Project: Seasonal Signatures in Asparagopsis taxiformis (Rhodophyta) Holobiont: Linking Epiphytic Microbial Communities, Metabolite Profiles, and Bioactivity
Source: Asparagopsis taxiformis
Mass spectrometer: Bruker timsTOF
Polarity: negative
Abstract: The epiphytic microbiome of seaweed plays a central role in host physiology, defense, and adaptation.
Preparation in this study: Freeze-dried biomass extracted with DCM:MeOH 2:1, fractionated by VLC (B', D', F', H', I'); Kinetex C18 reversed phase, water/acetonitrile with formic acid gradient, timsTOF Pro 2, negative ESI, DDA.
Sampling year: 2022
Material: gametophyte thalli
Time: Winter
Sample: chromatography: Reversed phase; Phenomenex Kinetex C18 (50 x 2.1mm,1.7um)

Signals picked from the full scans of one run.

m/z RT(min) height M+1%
280.8743 0.28 1.5e3 -
204.9707 0.28 1.1e3 -
116.9508 0.34 1.3e3 -
264.9087 0.37 1.2e3 -
482.9951 0.52 2.6e3 -
284.9934 0.58 2.6e3 -
206.7897 0.61 2.4e3 -
459.0175 0.61 2.3e3 -
129.0048 0.61 2.0e3 -
302.9893 0.64 2.9e3 -
160.9771 0.64 2.8e3 -
259.0165 0.64 1.7e3 -
332.9823 0.67 2.6e3 -
200.8381 0.67 2.4e3 -
158.9979 0.69 1.8e3 -
188.9057 0.71 2.0e3 -
140.9193 0.74 2.6e3 -
718.3156 0.86 1.3e3 -
255.2333 1.03 1.6e3 -
148.9621 1.14 2.3e3 -
220.9968 1.34 1.1e3 -
211.9183 1.58 1.3e3 -
157.0359 1.82 1.2e3 -
100.9732 1.89 2.0e3 -
256.8917 1.96 2.4e3 -
176.9361 2.13 1.6e3 -
140.9659 2.13 1.1e3 -
322.8632 2.15 2.0e3 -
176.9367 2.29 1.4e3 -
198.9542 2.34 1.5e3 -
280.9054 2.53 2.0e3 -
140.9657 2.53 1.2e3 -
262.9073 2.61 1.2e3 -
255.2332 2.77 1.3e3 -
350.8693 2.77 1.2e3 -
262.9073 2.79 1.2e3 -
346.8464 2.82 1.1e3 -
176.9363 2.91 1.7e3 -
198.9543 2.91 1.3e3 -
346.8466 3.23 1.3e3 -
